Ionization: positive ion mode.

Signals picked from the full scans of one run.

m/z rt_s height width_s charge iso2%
678.090 265 1.3e2 3 - -
463.125 265 1.2e2 4 - -
679.103 265 8.8e1 3 - -
579.179 267 8.5e1 5 - -
480.226 267 7.1e2 3 1 -
611.166 269 1.1e2 4 - -
482.242 270 2.9e2 3 - -
683.150 271 7.1e2 3 1 -
653.139 271 1.5e2 3 1 -
596.173 272 7.2e1 6 - -
279.175 273 1.3e2 3 - -
433.114 273 7.2e2 3 1 -
757.206 275 2.6e2 3 1 -
158.964 276 9.2e1 21 - -
787.215 276 8.4e1 4 - -
581.156 277 9.0e1 2 - -
339.073 279 2.4e2 3 - -
341.140 279 1.4e2 4 - -
538.236 279 1.1e2 3 - -
503.193 279 8.1e2 3 1 -
323.133 279 1.8e2 3 - -
669.174 279 1.7e2 2 - -
358.143 279 9.0e1 2 - -
757.203 280 4.4e2 3 1 -
311.129 280 2.4e2 4 - -
520.196 280 1.3e2 3 - -
147.044 281 2.8e2 3 1 -
165.057 281 6.8e1 3 - -
331.159 282 1.0e2 3 - -
463.127 283 5.3e2 3 1 7
158.962 283 8.4e1 6 1 -
449.108 284 1.0e3 3 1 -
339.075 285 1.1e2 4 - -
479.123 286 2.5e2 3 1 -
321.066 286 1.2e2 3 - -
147.044 290 1.4e2 3 - -
801.230 291 3.7e3 3 1 11
742.209 291 3.6e3 3 1 6
795.128 291 8.8e1 4 - -
331.084 292 3.2e2 3 1 -
493.137 292 3.0e2 3 1 -
794.128 292 8.5e1 3 - -
772.221 292 3.6e3 4 1 -
824.133 292 8.1e1 3 - -
1541.443 292 7.3e1 3 1 -
177.056 292 6.7e1 3 - -
655.194 294 2.2e2 3 1 -
515.162 296 1.4e2 3 - -
141.961 296 6.6e1 55 - -
579.176 298 2.2e2 5 1 14
182.191 298 7.3e1 3 - -
671.195 299 7.6e1 4 - -
639.195 302 1.2e3 3 1 9
209.153 302 7.9e1 4 - -
609.186 304 3.3e2 4 1 -
577.160 306 4.8e2 4 1 -
625.186 307 1.8e2 3 1 -
741.206 307 1.6e3 3 1 11
787.216 308 9.8e1 3 - -
801.228 309 7.5e1 4 1 20
771.221 310 5.6e2 4 1 13
336.185 310 9.7e1 4 - -
336.190 311 8.7e1 4 1 -
799.184 311 6.7e1 3 - -
433.116 312 3.7e2 3 - -
353.090 314 3.4e2 3 - -
331.085 317 9.5e1 3 - -
494.134 318 1.5e3 5 - -
985.268 318 1.4e3 3 1 14
1038.182 318 1.1e2 3 1 -
495.145 318 3.7e2 3 - -
588.088 318 7.4e1 4 - -
956.269 319 8.5e1 3 - -
463.123 319 1.5e3 3 - -
464.132 319 3.3e2 4 - -
214.182 319 1.4e2 3 - -
829.188 319 1.3e2 5 1 -
507.120 320 1.5e2 4 1 -
659.205 328 6.6e1 3 - -
831.236 330 2.7e2 2 1 -
493.138 331 4.1e2 3 1 6
771.222 331 1.3e2 3 - -
689.214 332 5.4e2 3 1 13
719.225 332 4.5e2 3 1 -
515.157 332 1.5e2 4 1 -
802.240 333 7.4e1 3 - -
801.225 334 1.6e2 3 - -
659.204 338 1.1e2 3 - -
801.230 340 1.9e2 3 - -
741.211 342 1.1e2 3 - -
689.215 343 5.7e2 3 1 -
771.217 345 1.1e2 5 1 -
411.040 347 1.9e2 3 - -
213.151 347 8.9e1 3 - -
411.046 347 1.9e2 5 - -
557.168 350 2.7e2 3 1 -
237.960 354 7.3e1 5 - -
1461.858 357 1.2e2 2 - -
141.961 366 7.1e1 38 - -
689.211 368 1.3e2 6 1 -
689.215 377 9.3e1 3 - -
287.059 377 7.7e1 4 - -
430.133 379 1.5e2 4 - -
179.145 379 8.8e1 3 - -
761.234 384 1.4e3 4 1 -
557.167 384 6.5e2 3 1 -
796.276 384 2.9e2 3 1 -
801.228 384 1.2e2 4 1 -
873.186 384 1.1e2 3 1 20
130.969 400 6.9e1 82 - -
158.963 404 1.3e2 167 - -
141.962 413 8.0e1 49 - -
141.958 418 6.7e1 5 - -
128.953 421 6.7e1 57 - -
331.083 425 5.4e2 4 1 -
527.158 427 2.4e2 5 - -
528.168 427 9.5e1 4 - -
141.961 427 7.6e1 8 - -
301.073 429 8.4e1 4 - -
266.066 429 8.7e1 5 - -
715.381 429 6.9e1 3 - -
275.200 430 7.2e2 3 - -
710.377 430 4.6e2 4 1 25
195.139 430 2.0e2 3 - -
276.208 430 1.8e2 4 - -
713.381 430 1.6e2 3 - -
383.161 430 1.0e2 3 - -
149.134 430 8.5e1 5 - -
293.212 430 4.9e2 4 1 -
527.158 438 1.6e2 4 1 -
141.962 442 9.1e1 30 - -
165.127 452 9.9e1 4 - -
147.120 452 7.6e1 5 - -
714.406 456 6.4e2 3 1 22
277.218 456 3.1e2 4 - -
717.415 456 2.1e2 3 1 40
366.156 456 1.1e2 5 - -
213.152 456 7.4e1 4 - -
507.371 456 7.0e1 4 - -
278.225 456 6.9e1 4 - -
295.228 456 4.9e2 5 1 3
195.138 456 3.4e2 5 1 -
353.233 456 2.6e2 5 - -
385.174 456 1.3e2 5 - -
307.092 456 1.2e2 6 - -
266.064 456 1.1e2 4 - -
149.134 456 1.1e2 5 - -
387.169 456 8.6e1 5 - -
177.128 456 6.8e1 5 - -
161.131 462 5.5e2 5 - -
197.156 462 2.6e2 6 1 -
485.247 462 2.1e2 4 - -
238.066 462 1.9e2 5 - -
180.148 462 1.5e2 4 - -
749.303 462 8.1e1 4 1 -
453.283 462 7.8e1 4 - -
482.235 462 9.4e2 5 1 12
179.138 462 6.4e2 4 - -
197.153 462 2.7e2 4 - -
269.087 462 1.9e2 5 - -
279.094 462 1.7e2 6 1 -
238.069 462 1.7e2 5 - -
271.088 462 1.5e2 6 - -
162.139 462 9.0e1 6 - -
487.244 462 8.0e1 4 1 25
119.088 462 7.9e1 3 - -
133.102 462 7.6e1 4 - -
135.118 463 6.8e1 4 - -
141.960 471 8.3e1 9 - -
301.252 477 8.4e1 5 1 -
549.311 478 3.1e2 5 1 12
567.321 478 1.7e2 4 1 -
638.244 478 1.2e2 5 1 -
301.258 478 8.8e1 7 - -
113.966 482 8.3e1 141 - -
141.961 483 9.2e1 37 - -
130.969 489 6.8e1 27 - -
158.963 497 1.4e2 161 1 -
128.954 522 6.7e1 89 - -
141.962 532 9.0e1 38 - -
389.195 545 6.7e1 3 - -
418.227 547 1.5e2 5 1 -
826.275 547 1.1e2 4 - -
281.105 547 8.3e1 6 - -
387.176 548 1.7e3 7 - -
388.186 548 5.2e2 6 - -
404.211 548 3.5e2 4 1 -
105.071 548 3.2e2 6 1 -
466.229 548 2.9e2 4 1 -
121.066 548 2.1e2 6 - -
474.253 548 2.0e2 7 1 -
267.126 548 1.9e2 7 1 -
790.389 548 1.8e2 4 1 15
409.169 548 1.7e2 6 - -
489.235 548 1.1e2 4 - -
486.104 548 1.0e2 3 - -
795.350 548 8.5e1 3 1 -
369.176 548 7.2e1 3 - -
425.144 548 8.7e1 3 - -
432.242 549 2.5e2 9 1 -
141.962 569 9.2e1 31 - -
141.962 578 8.6e1 20 - -
415.217 606 8.8e1 3 1 -
113.966 608 7.1e1 27 - -
141.962 619 9.3e1 17 - -
694.416 621 7.5e1 7 1 -
694.405 621 7.2e1 7 1 -
367.150 621 7.2e1 5 - -
699.368 621 6.7e1 6 - -
353.272 622 1.8e2 6 1 -
497.320 622 7.1e1 6 - -
730.300 622 6.8e1 5 - -
519.329 626 1.1e2 5 - -
476.282 628 1.9e2 6 1 -
158.966 631 7.9e1 2 - -
518.327 631 9.1e2 6 1 -
113.967 632 6.7e1 15 - -
730.289 637 9.5e1 7 1 -
293.214 637 7.2e1 7 - -
353.273 637 2.1e2 6 1 -
699.361 637 8.4e1 5 - -
694.404 638 9.7e1 6 1 15
158.964 641 9.4e1 90 - -
476.282 642 3.1e2 6 1 -
518.327 646 8.4e2 7 1 -
113.966 649 7.0e1 16 - -
141.962 654 9.3e1 39 - -
113.966 655 6.7e1 46 - -
278.226 659 8.2e1 6 - -
277.219 660 3.4e2 8 - -
334.255 668 7.4e1 3 - -
333.245 671 4.6e2 8 1 -
505.262 671 1.2e2 8 - -
487.250 671 9.3e1 9 - -
479.300 674 1.2e2 10 - -
478.297 676 3.9e2 9 - -
141.965 678 7.1e1 11 - -
520.342 679 1.3e3 10 1 -
353.272 681 9.0e1 7 - -
579.296 681 1.5e2 6 1 13
353.277 683 9.5e1 10 - -
478.296 691 7.4e2 11 1 6
333.247 692 1.7e2 10 1 -
537.310 692 7.1e1 12 - -
520.341 693 1.6e3 11 1 7
487.251 693 3.2e2 10 1 -
469.240 693 1.7e2 9 - -
335.263 694 2.3e2 10 1 -
141.962 697 7.8e1 39 - -
579.291 699 8.8e1 8 - -
353.274 699 1.8e2 11 1 8
141.965 703 7.3e1 6 - -
279.235 705 1.3e2 11 - -
337.281 706 7.1e1 10 - -
522.291 709 7.9e1 5 - -
522.285 710 9.4e1 8 1 -
528.419 721 8.7e1 3 1 -
336.292 722 8.9e1 7 - -
454.380 723 9.1e1 7 - -
291.258 723 6.9e1 7 - -
335.282 723 2.5e2 7 - -
528.414 723 8.8e1 3 - -
423.339 724 9.3e1 7 - -
484.390 725 1.6e2 8 1 -
410.356 725 1.2e2 8 1 -
468.395 725 8.0e1 9 - -
291.255 725 7.4e1 10 1 -
440.364 725 1.7e2 8 1 -
424.364 725 1.3e2 11 1 -
445.319 725 1.2e2 7 1 -
357.268 726 1.7e2 10 - -
410.350 726 1.2e2 9 1 -
468.390 726 7.6e1 5 - -
401.292 727 2.3e2 11 - -
380.335 727 1.6e2 12 - -
379.310 727 1.5e2 11 - -
396.337 727 1.2e2 12 - -
366.327 727 9.6e1 7 - -
497.353 727 8.4e1 3 - -
141.962 727 6.7e1 5 - -
454.298 729 1.4e2 10 - -
277.188 730 7.4e1 5 - -
496.345 734 4.5e2 11 1 -
522.361 736 1.6e2 11 - -
141.966 742 7.1e1 11 - -
522.361 752 2.0e2 11 1 8
429.324 764 7.6e1 18 - -
141.969 768 6.6e1 6 - -
337.279 780 1.5e2 15 - -
141.969 789 7.0e1 5 - -
539.195 819 1.3e2 13 1 -
139.991 820 8.3e1 58 - -
302.986 820 7.6e1 12 - -
465.268 821 2.4e2 15 1 -
311.260 822 6.0e2 17 1 -
483.278 822 9.8e1 16 1 -
505.262 822 8.9e1 18 - -
270.099 822 6.7e1 15 - -
447.257 823 1.7e2 16 1 -
336.332 824 8.9e1 6 - -
302.980 824 7.1e1 5 - -
139.989 827 7.4e1 7 - -
143.963 830 6.7e1 45 - -
139.991 844 8.6e1 27 - -
184.987 845 7.4e1 47 - -
335.157 848 1.5e2 6 - -
352.328 848 9.2e1 3 - -
279.235 849 2.9e2 7 1 -
531.413 855 7.7e1 7 - -
143.963 859 7.4e1 24 - -
243.892 862 6.8e1 15 - -
243.892 869 7.5e1 4 - -
448.264 871 7.7e1 8 - -
256.266 877 3.4e2 6 - -
257.273 878 6.8e1 5 - -
311.265 880 1.2e2 7 - -
637.310 880 5.6e2 4 1 9
654.339 880 1.1e2 4 1 -
659.296 880 7.7e1 2 1 -
638.321 881 2.0e2 4 - -
311.262 888 1.3e2 20 - -
465.266 889 4.5e2 30 1 -
447.255 889 4.1e2 31 - -
270.100 889 1.0e2 13 - -
243.891 889 7.3e1 9 - -
539.197 890 1.5e2 23 - -
448.259 891 1.2e2 27 - -
282.283 892 3.7e2 5 1 -
505.260 893 1.7e2 24 - -
541.198 894 9.3e1 7 - -
313.280 894 9.2e1 5 1 -
243.888 899 9.7e1 9 - -
354.340 899 7.6e1 7 - -
337.172 900 1.2e2 4 - -
313.282 902 9.7e1 4 - -
182.966 903 7.0e1 11 - -
505.264 905 9.4e1 4 - -
308.298 907 1.4e2 5 - -
143.963 908 1.4e2 41 - -
112.016 908 4.7e2 53 - -
313.277 908 1.4e2 24 - -
113.017 910 9.9e1 42 - -
111.016 910 8.4e2 64 - -
100.509 910 2.9e2 49 - -
139.990 911 2.1e2 58 - -
111.523 911 1.6e2 47 - -
112.519 912 1.0e2 40 - -
184.988 914 1.3e2 61 1 -
115.967 916 6.7e1 35 - -
141.985 917 1.2e2 38 - -
100.013 917 7.3e1 39 - -
243.889 918 1.3e2 28 - -
593.283 919 3.9e2 4 1 -
594.287 919 1.6e2 4 - -
507.276 919 9.8e1 32 - -
182.967 919 7.1e1 15 - -
140.996 920 8.9e1 34 - -
144.986 921 6.6e1 7 - -
334.315 925 1.5e2 4 - -
578.576 926 7.2e1 4 1 -
243.890 928 1.1e2 16 - -
313.275 930 9.2e1 4 - -
550.539 931 7.2e1 14 - -
620.623 934 6.6e1 4 - -
578.566 936 7.2e1 17 - -
538.534 936 7.0e1 9 1 -
550.541 936 6.7e1 5 - -
140.997 938 7.3e1 19 - -
552.556 940 8.5e1 28 - -
594.598 940 7.2e1 10 - -
538.546 940 7.1e1 4 - -
592.589 941 7.9e1 32 - -
384.353 941 1.2e2 10 - -
338.345 942 3.8e2 9 1 -
406.335 942 2.1e2 6 1 -
566.576 942 7.1e1 6 - -
143.962 942 9.1e1 14 - -
568.584 942 6.6e1 13 - -
243.891 944 7.8e1 2 - -
550.546 944 6.8e1 7 1 -
620.613 946 7.3e1 7 - -
590.571 947 7.9e1 24 - -
243.889 947 7.3e1 12 - -
395.227 948 2.2e2 5 - -
397.217 948 1.1e2 4 - -
395.223 948 2.2e2 5 - -
554.568 948 7.1e1 24 - -
540.553 949 6.7e1 32 1 -
562.537 949 6.9e1 17 - -
564.555 950 8.2e1 13 - -
606.601 951 6.9e1 39 - -
576.550 954 8.0e1 12 1 -
606.606 954 7.4e1 3 - -
524.522 955 7.0e1 22 1 -
536.525 956 6.7e1 9 - -
580.586 956 9.4e1 34 - -
624.649 956 7.0e1 9 - -
636.649 957 6.9e1 14 - -
564.555 957 1.0e2 33 - -
285.302 958 2.5e2 4 - -
